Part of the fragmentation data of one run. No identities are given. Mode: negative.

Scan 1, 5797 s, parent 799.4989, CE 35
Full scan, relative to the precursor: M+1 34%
311.3724 | 53; 413.3679 | 534; 431.4084 | 380; 487.4390 | 816; 505.4202 | 999; 725.5178 | 97

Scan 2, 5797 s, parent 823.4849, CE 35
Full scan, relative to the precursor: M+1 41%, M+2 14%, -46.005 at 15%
591.4527 | 353; 621.3603 | 284; 759.2712 | 378; 763.5678 | 366; 777.5992 | 908; 779.6397 | 340; 786.7646 | 999; 787.8366 | 733; 791.4084 | 278; 805.3729 | 788

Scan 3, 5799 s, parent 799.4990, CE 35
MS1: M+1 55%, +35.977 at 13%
413.3750 | 424; 431.3674 | 434; 487.4362 | 963; 505.3787 | 999; 725.6365 | 68

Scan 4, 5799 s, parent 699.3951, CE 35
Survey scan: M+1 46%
279.2150 | 999; 371.2648 | 645; 375.3207 | 256; 447.2690 | 277; 553.7730 | 792; 630.8681 | 253; 652.4813 | 369; 653.3917 | 536; 678.5791 | 307; 683.8132 | 292

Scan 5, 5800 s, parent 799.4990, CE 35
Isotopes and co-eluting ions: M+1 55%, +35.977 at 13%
311.3345 | 53; 413.3391 | 356; 414.4747 | 158; 431.3500 | 275; 432.4102 | 126; 487.4012 | 799; 488.3898 | 478; 505.4136 | 999; 506.3600 | 430; 725.5994 | 105

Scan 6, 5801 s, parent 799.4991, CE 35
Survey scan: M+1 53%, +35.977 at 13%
413.4561 | 560; 431.3190 | 346; 487.3705 | 977; 505.4564 | 999; 725.5491 | 64

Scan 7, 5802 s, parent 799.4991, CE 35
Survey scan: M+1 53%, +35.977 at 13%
311.2217 | 97; 413.3041 | 453; 414.3882 | 231; 431.4244 | 316; 432.4360 | 169; 487.3712 | 957; 488.4353 | 469; 505.4048 | 999; 506.4268 | 436; 725.4767 | 77

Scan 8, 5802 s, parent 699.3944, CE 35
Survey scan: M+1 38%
279.3069 | 999; 329.3905 | 198; 371.0787 | 833; 477.9467 | 126; 483.5050 | 147; 652.9155 | 169; 653.5248 | 175; 655.1392 | 180; 681.5502 | 677; 683.5146 | 136

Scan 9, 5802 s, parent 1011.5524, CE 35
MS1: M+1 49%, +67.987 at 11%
539.5568 | 182; 628.8032 | 189; 653.2999 | 173; 688.3637 | 206; 707.2426 | 243; 851.9688 | 344; 967.2898 | 494; 974.5620 | 410; 993.4304 | 999; 994.1812 | 676

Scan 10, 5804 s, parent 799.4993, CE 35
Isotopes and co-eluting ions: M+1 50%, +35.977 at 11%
311.3697 | 72; 413.3615 | 399; 414.3658 | 193; 431.3735 | 336; 432.3102 | 95; 487.3854 | 828; 488.3528 | 400; 505.3812 | 999; 506.4297 | 464; 726.6412 | 47

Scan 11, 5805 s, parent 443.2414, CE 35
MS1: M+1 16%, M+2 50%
145.8187 | 135; 293.1132 | 148; 387.3541 | 985; 388.8450 | 247; 397.2594 | 392; 398.7433 | 219; 399.4067 | 999; 407.1029 | 262; 425.1124 | 352; 425.8069 | 184

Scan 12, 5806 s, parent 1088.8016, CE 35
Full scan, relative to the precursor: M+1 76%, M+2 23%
493.4483 | 145; 653.0165 | 163; 741.4276 | 109; 758.5904 | 106; 759.4406 | 68; 773.5382 | 69; 1043.7356 | 999; 1044.4147 | 143; 1045.4849 | 66; 1071.4366 | 118

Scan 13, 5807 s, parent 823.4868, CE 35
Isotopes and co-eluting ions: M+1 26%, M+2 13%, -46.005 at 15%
512.3062 | 248; 556.2533 | 376; 571.4030 | 240; 672.4600 | 261; 777.3238 | 778; 786.5411 | 999; 787.7241 | 814; 805.1772 | 949; 806.2247 | 422; 809.0006 | 340

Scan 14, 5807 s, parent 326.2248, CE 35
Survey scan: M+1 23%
135.0653 | 999; 136.0654 | 399; 174.1592 | 171; 175.0417 | 140; 242.1604 | 222; 243.1406 | 219; 257.1902 | 157; 258.0753 | 335; 283.1833 | 290; 309.2587 | 693

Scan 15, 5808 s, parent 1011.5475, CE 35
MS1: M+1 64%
345.7296 | 337; 731.5167 | 330; 927.7791 | 494; 933.7526 | 271; 967.9402 | 646; 974.0061 | 271; 982.9614 | 289; 993.4353 | 999; 1002.2258 | 490; 1009.8015 | 424

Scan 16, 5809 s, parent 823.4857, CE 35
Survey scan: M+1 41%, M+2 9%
412.9805 | 186; 485.1624 | 209; 492.2648 | 271; 706.3649 | 141; 763.5346 | 168; 779.3276 | 174; 786.9557 | 999; 787.7238 | 174; 788.3320 | 141; 805.4299 | 582

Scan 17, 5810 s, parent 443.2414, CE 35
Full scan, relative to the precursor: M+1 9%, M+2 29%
293.0115 | 185; 353.3251 | 290; 387.3136 | 754; 388.0042 | 131; 389.4262 | 124; 397.4437 | 317; 399.4511 | 895; 407.4192 | 338; 422.3929 | 145; 425.4404 | 999

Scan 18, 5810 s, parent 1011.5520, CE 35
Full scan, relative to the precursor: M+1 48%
297.2783 | 398; 462.1068 | 321; 813.3588 | 488; 862.6711 | 277; 905.9666 | 463; 927.3921 | 301; 933.8230 | 621; 965.2549 | 441; 993.4529 | 542; 994.6616 | 999

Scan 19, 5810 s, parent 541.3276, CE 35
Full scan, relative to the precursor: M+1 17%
481.3929 | 999; 523.2670 | 497; 525.2698 | 42

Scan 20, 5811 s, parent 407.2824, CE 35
389.3925 | 999

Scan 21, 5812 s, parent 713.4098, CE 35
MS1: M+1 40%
277.2843 | 500; 391.3533 | 174; 450.1722 | 183; 459.3881 | 999; 666.9279 | 238; 669.2657 | 407; 670.6255 | 185; 677.6693 | 190; 695.4128 | 561; 697.6242 | 180

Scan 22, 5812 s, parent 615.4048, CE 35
395.3312 | 70; 407.3835 | 130; 481.7094 | 70; 521.4741 | 81; 539.3248 | 272; 557.4625 | 182; 561.5701 | 89; 579.5646 | 473; 583.3594 | 75; 597.4396 | 999

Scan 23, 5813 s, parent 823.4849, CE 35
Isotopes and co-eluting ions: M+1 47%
277.3374 | 387; 492.0913 | 415; 494.4493 | 481; 634.1035 | 355; 770.4142 | 345; 777.5258 | 315; 787.9788 | 628; 801.8298 | 448; 806.0722 | 999; 808.4205 | 365

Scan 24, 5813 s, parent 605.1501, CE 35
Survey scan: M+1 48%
269.1900 | 999; 311.0536 | 89; 443.2063 | 66; 473.3010 | 318; 545.2790 | 473; 559.4127 | 53; 561.4808 | 84; 563.2434 | 874; 587.3518 | 321

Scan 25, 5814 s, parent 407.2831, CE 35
389.3462 | 999

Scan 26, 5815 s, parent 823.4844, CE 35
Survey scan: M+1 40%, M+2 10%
494.4811 | 664; 531.2773 | 388; 715.6251 | 406; 747.7993 | 321; 778.2871 | 437; 786.8951 | 271; 788.5988 | 999; 805.0610 | 495; 805.7216 | 716; 806.8498 | 424

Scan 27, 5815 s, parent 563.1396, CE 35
269.0293 | 999; 311.1909 | 49; 431.2121 | 212; 443.1811 | 61

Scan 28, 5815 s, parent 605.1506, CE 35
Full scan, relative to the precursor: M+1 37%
269.1330 | 999; 443.2549 | 77; 473.2482 | 278; 545.3600 | 454; 558.0756 | 44; 563.2482 | 760; 587.4667 | 236

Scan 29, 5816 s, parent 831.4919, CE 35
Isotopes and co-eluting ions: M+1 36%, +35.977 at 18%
537.4495 | 999; 538.5285 | 187; 575.3664 | 585; 609.4973 | 140; 679.7137 | 98; 690.6896 | 85; 719.7209 | 132; 733.5699 | 157; 761.8249 | 182; 762.7075 | 95

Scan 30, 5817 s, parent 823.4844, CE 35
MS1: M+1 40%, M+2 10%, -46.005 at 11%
494.2108 | 999; 549.6077 | 390; 691.6030 | 749; 770.0374 | 532; 778.8041 | 493; 780.1436 | 638; 786.5590 | 406; 788.5582 | 862; 789.6326 | 532; 806.6255 | 817

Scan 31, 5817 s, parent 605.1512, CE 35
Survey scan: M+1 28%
269.1301 | 999; 311.0320 | 105; 443.2537 | 79; 473.2841 | 402; 542.6721 | 51; 545.1677 | 561; 558.3481 | 86; 559.2997 | 81; 563.2698 | 995; 587.3594 | 299

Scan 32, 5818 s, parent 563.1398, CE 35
269.0759 | 999; 431.1986 | 250

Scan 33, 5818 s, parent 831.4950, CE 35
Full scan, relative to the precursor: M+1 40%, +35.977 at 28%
383.4268 | 120; 537.4105 | 999; 538.2204 | 144; 575.3470 | 633; 693.5135 | 210; 761.6491 | 112; 773.5733 | 99; 785.6325 | 95; 792.4844 | 173; 813.7455 | 121

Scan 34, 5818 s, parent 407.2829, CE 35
389.3481 | 999

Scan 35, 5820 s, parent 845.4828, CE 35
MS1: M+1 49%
553.7759 | 69; 554.5905 | 122; 682.5882 | 57; 699.6553 | 257; 700.5929 | 999; 701.6757 | 298

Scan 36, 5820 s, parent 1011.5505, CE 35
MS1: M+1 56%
654.7373 | 180; 682.3074 | 335; 800.6394 | 396; 830.7205 | 528; 836.0991 | 263; 922.5510 | 204; 934.7174 | 345; 952.7876 | 196; 994.6501 | 999; 995.9768 | 223

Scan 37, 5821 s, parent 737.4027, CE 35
277.2344 | 49; 457.5082 | 41; 484.4490 | 44; 509.4016 | 46; 591.4744 | 43; 606.9850 | 66; 691.2392 | 999; 693.1557 | 45; 719.5228 | 271

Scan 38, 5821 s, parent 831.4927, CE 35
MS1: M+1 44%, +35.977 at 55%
537.5027 | 999; 575.4996 | 962; 577.3021 | 167; 637.6121 | 148; 679.4535 | 187; 733.7011 | 227; 761.1716 | 167; 762.2223 | 115; 813.1977 | 108; 816.0477 | 107

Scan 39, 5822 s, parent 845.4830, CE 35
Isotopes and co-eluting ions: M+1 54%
553.5649 | 184; 681.6025 | 71; 699.5463 | 999

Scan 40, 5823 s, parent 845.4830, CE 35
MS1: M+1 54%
536.5568 | 44; 553.6060 | 80; 554.5851 | 126; 682.5644 | 66; 699.5762 | 225; 700.6014 | 999; 701.5651 | 228

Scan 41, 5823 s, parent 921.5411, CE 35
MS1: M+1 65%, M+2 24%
431.2939 | 44; 487.1723 | 49; 489.4857 | 44; 505.4528 | 90; 507.4256 | 88; 757.4979 | 73; 775.5987 | 999

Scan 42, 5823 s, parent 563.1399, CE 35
269.0659 | 999; 311.1342 | 47; 431.1805 | 169

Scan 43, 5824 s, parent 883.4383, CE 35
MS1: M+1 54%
591.5502 | 112; 719.5252 | 171; 737.5820 | 999

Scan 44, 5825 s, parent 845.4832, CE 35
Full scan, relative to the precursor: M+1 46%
535.5350 | 57; 553.5806 | 191; 681.5982 | 60; 699.5387 | 999

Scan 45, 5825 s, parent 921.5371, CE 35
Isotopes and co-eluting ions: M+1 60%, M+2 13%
433.4204 | 56; 487.3218 | 65; 505.5085 | 121; 507.3727 | 98; 757.7059 | 67; 775.4915 | 999

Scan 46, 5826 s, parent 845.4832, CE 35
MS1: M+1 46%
536.5976 | 45; 553.5762 | 94; 554.5451 | 123; 682.6125 | 42; 699.6912 | 281; 700.5648 | 999; 701.6495 | 293

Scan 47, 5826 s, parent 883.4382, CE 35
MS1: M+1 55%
573.5777 | 53; 591.5379 | 83; 719.5248 | 191; 737.5193 | 999

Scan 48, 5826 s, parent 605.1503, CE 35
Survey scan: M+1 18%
269.1860 | 864; 311.1044 | 81; 473.1799 | 266; 545.3228 | 355; 558.3386 | 43; 561.3425 | 51; 563.3250 | 999; 587.2440 | 186

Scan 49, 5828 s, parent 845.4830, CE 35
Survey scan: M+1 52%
535.4886 | 44; 553.5331 | 179; 681.6147 | 66; 699.5677 | 999

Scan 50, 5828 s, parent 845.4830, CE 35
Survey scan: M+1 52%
535.6028 | 51; 553.5699 | 156; 554.6324 | 50; 681.5556 | 56; 699.5891 | 999; 700.6389 | 382

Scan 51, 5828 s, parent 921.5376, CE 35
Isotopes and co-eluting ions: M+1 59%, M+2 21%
431.4449 | 53; 433.3750 | 79; 487.4030 | 85; 489.3608 | 43; 505.4417 | 89; 507.5120 | 94; 757.5743 | 86; 775.5530 | 999

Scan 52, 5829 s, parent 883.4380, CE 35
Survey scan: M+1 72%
573.6014 | 77; 591.5092 | 68; 719.4692 | 204; 737.5261 | 999

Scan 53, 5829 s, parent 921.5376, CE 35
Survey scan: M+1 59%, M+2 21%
433.2363 | 54; 487.4222 | 93; 488.4474 | 60; 489.4018 | 67; 505.4993 | 146; 506.4529 | 65; 507.4302 | 122; 758.7132 | 78; 775.6119 | 829; 776.5701 | 999

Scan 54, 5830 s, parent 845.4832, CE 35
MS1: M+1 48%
535.4700 | 44; 553.5424 | 141; 554.5247 | 61; 681.5046 | 63; 699.5681 | 999; 700.5433 | 395

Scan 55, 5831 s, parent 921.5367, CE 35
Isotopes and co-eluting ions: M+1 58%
415.3074 | 49; 433.4131 | 50; 487.4674 | 84; 489.5297 | 47; 505.4156 | 87; 506.5029 | 52; 507.4930 | 127; 757.5687 | 49; 775.5665 | 999; 776.5823 | 614

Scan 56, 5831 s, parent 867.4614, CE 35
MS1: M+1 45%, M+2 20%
575.5616 | 70; 703.5873 | 181; 721.5825 | 999

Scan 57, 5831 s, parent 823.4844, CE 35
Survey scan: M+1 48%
269.2722 | 443; 526.6723 | 585; 615.5414 | 466; 765.3235 | 738; 779.3659 | 999; 781.5428 | 359; 786.4117 | 450; 788.7315 | 795; 804.8493 | 585; 807.0806 | 475

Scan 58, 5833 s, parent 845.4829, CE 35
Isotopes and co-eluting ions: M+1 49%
553.5903 | 130; 554.6139 | 57; 681.5784 | 54; 699.5394 | 999; 700.5672 | 375

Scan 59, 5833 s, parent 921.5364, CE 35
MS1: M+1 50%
413.2683 | 60; 431.3335 | 73; 433.4951 | 72; 487.4177 | 88; 489.3652 | 100; 505.4489 | 131; 507.4496 | 126; 758.5820 | 61; 775.6065 | 999; 776.6249 | 815

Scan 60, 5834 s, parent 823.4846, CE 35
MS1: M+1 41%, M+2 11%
525.5146 | 480; 762.8458 | 357; 778.7717 | 999; 779.6284 | 859; 781.9352 | 744; 786.4327 | 409; 788.6954 | 717; 790.9791 | 490; 807.7313 | 401; 810.1988 | 389

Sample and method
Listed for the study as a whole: Petroselinum crispum, blank sample
Acquired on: LTQ-FT (Thermo Fisher Scientific)
Sample: tissue: shoot; cultivar: Paramount; organism: Petroselinum crispum
Title: LC-MS analysis of parsley
